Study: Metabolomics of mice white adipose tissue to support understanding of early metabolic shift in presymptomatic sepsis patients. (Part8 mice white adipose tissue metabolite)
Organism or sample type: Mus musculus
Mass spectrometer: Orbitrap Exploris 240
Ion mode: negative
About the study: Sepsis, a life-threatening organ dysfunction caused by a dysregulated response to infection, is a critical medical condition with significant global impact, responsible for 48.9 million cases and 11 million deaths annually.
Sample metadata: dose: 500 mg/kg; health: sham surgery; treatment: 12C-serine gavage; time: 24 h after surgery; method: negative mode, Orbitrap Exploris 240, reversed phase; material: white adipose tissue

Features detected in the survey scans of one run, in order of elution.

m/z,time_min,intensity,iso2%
747.692,9.74,6.0e4,-
550.799,9.74,4.0e4,-
182.902,9.74,3.6e4,-
517.780,9.74,3.3e4,-
214.880,9.74,3.3e4,-
591.762,9.74,2.9e4,-
414.851,9.74,2.9e4,-
112.988,9.75,5.1e4,-
147.939,9.75,3.9e4,-
321.872,9.75,3.2e4,-
127.942,9.75,3.2e4,-
630.764,9.75,2.9e4,-
744.784,9.76,3.7e4,-
557.814,9.76,3.2e4,-
236.879,9.76,2.9e4,-
690.749,9.78,4.0e4,-
306.908,9.78,3.6e4,-
451.808,9.78,3.1e4,-
178.904,9.79,4.3e4,-
654.805,9.79,4.0e4,-
104.929,9.79,4.0e4,-
262.858,9.79,2.9e4,-
616.768,9.80,4.7e4,-
426.829,9.80,4.2e4,-
157.863,9.80,4.0e4,-
131.944,9.80,3.4e4,-
330.899,9.80,3.1e4,-
164.895,9.80,3.0e4,-
606.788,9.80,2.7e4,-
778.711,9.81,4.3e4,-
214.926,9.81,3.4e4,-
488.779,9.81,3.3e4,-
327.906,9.81,3.2e4,-
162.933,9.81,3.2e4,-
141.868,9.82,3.8e4,-
240.855,9.82,3.4e4,-
355.849,9.82,3.3e4,-
678.797,9.82,3.2e4,-
651.732,9.83,2.9e4,-
114.949,9.84,3.1e4,-
126.905,9.84,3.1e4,-
102.934,9.85,7.9e4,-
403.849,9.85,3.6e4,-
117.000,9.85,3.0e4,-
260.902,9.85,2.9e4,-
204.897,9.85,2.8e4,-
353.213,9.86,4.6e4,-
365.884,9.86,3.6e4,-
290.890,9.86,3.1e4,-
530.793,9.86,3.0e4,-
324.908,9.86,2.9e4,-
165.844,9.87,3.9e4,-
158.893,9.87,3.3e4,-
320.834,9.87,3.3e4,-
189.889,9.87,2.9e4,-
398.887,9.88,4.1e4,-
557.813,9.88,3.8e4,-
384.874,9.88,3.6e4,-
221.842,9.88,3.6e4,-
128.871,9.88,2.9e4,-
450.842,9.90,2.7e4,-
274.960,9.91,4.0e4,-
793.690,9.91,3.9e4,-
860.678,9.91,3.6e4,-
209.929,9.91,2.7e4,-
102.957,9.91,2.7e4,-
339.858,9.91,2.7e4,-
690.750,9.92,3.7e4,-
417.849,9.92,3.6e4,-
454.135,9.92,3.4e4,-
518.832,9.92,3.4e4,-
538.827,9.92,3.3e4,-
208.977,9.92,2.7e4,-
218.868,9.92,2.7e4,-
223.901,9.93,1.1e5,-
102.934,9.93,7.2e4,-
515.823,9.93,5.2e4,-
285.853,9.93,3.9e4,-
83.931,9.93,3.8e4,-
174.952,9.93,3.5e4,-
372.900,9.93,3.4e4,-
202.929,9.93,3.3e4,-
127.942,9.93,3.1e4,-
522.776,9.93,3.0e4,-
617.768,9.94,4.6e4,-
159.008,9.94,2.8e4,-
146.884,9.95,3.6e4,-
305.870,9.95,3.2e4,-
405.193,9.96,4.0e4,-
673.742,9.97,3.5e4,-
330.827,9.97,3.4e4,-
158.939,9.98,3.9e4,-
89.941,9.98,3.3e4,-
330.899,9.98,3.0e4,-
357.922,9.99,3.3e4,-
130.984,9.99,3.3e4,-
218.952,9.99,3.3e4,-
488.778,10.01,3.5e4,-
246.908,10.01,3.5e4,-
219.951,10.02,9.3e4,-
271.874,10.02,2.7e4,-
223.901,10.03,1.1e5,-
157.863,10.03,3.7e4,-
171.947,10.03,3.3e4,-
134.914,10.03,3.0e4,-
402.851,10.03,2.7e4,-
236.920,10.03,2.7e4,-
553.118,10.04,4.1e4,-
141.936,10.04,3.7e4,-
248.922,10.04,3.6e4,-
407.879,10.04,3.4e4,-
407.187,10.05,1.3e5,-
370.041,10.05,5.2e4,-
621.105,10.05,4.6e4,-
204.897,10.05,4.3e4,-
355.849,10.05,4.2e4,-
214.880,10.05,4.1e4,-
348.839,10.05,3.9e4,-
608.736,10.05,3.3e4,-
214.926,10.05,3.1e4,-
532.789,10.05,2.8e4,-
341.076,10.06,7.4e4,-
390.098,10.06,5.5e4,-
485.130,10.06,5.4e4,-
380.069,10.06,5.4e4,-
175.962,10.06,5.2e4,-
475.175,10.06,4.8e4,-
318.798,10.06,4.6e4,-
468.816,10.06,4.0e4,-
424.177,10.06,4.0e4,-
256.920,10.06,3.8e4,-
556.720,10.06,3.6e4,-
591.763,10.06,3.3e4,-
388.890,10.06,3.2e4,-
306.859,10.06,3.2e4,-
192.890,10.06,3.1e4,-
117.000,10.06,3.1e4,-
336.846,10.06,2.6e4,-
102.934,10.07,8.3e4,-
327.831,10.07,5.0e4,-
488.808,10.07,4.0e4,-
404.954,10.07,3.8e4,-
147.942,10.07,3.6e4,-
748.723,10.07,3.6e4,-
276.896,10.07,3.5e4,-
240.855,10.07,3.5e4,-
294.880,10.08,4.4e4,-
118.993,10.08,4.4e4,-
320.834,10.08,3.4e4,-
259.919,10.08,3.3e4,-
162.933,10.08,2.9e4,-
557.871,10.09,3.1e4,-
173.876,10.09,3.0e4,-
496.790,10.10,3.9e4,-
186.113,10.10,3.3e4,-
673.742,10.10,2.7e4,-
208.977,10.10,2.6e4,-
202.929,10.11,3.3e4,-
182.902,10.11,3.2e4,-
539.826,10.13,4.1e4,-
579.812,10.13,3.7e4,-
321.872,10.13,3.1e4,-
324.846,10.13,3.0e4,-
790.696,10.13,3.0e4,-
234.932,10.13,2.8e4,-
617.767,10.14,4.7e4,-
403.849,10.14,3.5e4,-
327.906,10.14,3.2e4,-
495.792,10.14,3.1e4,-
339.186,10.14,2.9e4,-
123.911,10.14,2.7e4,-
365.884,10.15,3.5e4,-
324.908,10.15,3.1e4,-
343.893,10.16,3.6e4,-
158.893,10.16,3.6e4,-
535.807,10.16,3.2e4,-
221.842,10.16,3.0e4,-
390.872,10.17,4.5e4,-
302.874,10.17,4.0e4,-
102.957,10.17,2.8e4,-
174.951,10.18,5.2e4,-
312.837,10.18,4.2e4,-
165.894,10.18,3.8e4,-
89.941,10.18,3.6e4,-
131.944,10.18,3.4e4,-
191.946,10.18,3.2e4,-
266.896,10.19,3.9e4,-
178.904,10.19,3.0e4,-
102.934,10.20,6.7e4,-
209.919,10.20,5.0e4,-
530.792,10.20,4.3e4,-
417.849,10.20,3.8e4,-
276.896,10.21,2.8e4,-
231.871,10.22,4.7e4,-
556.720,10.22,3.5e4,-
414.851,10.22,3.4e4,-
426.829,10.22,3.4e4,-
598.854,10.24,4.8e4,-
538.826,10.24,2.9e4,-
146.884,10.25,4.4e4,-
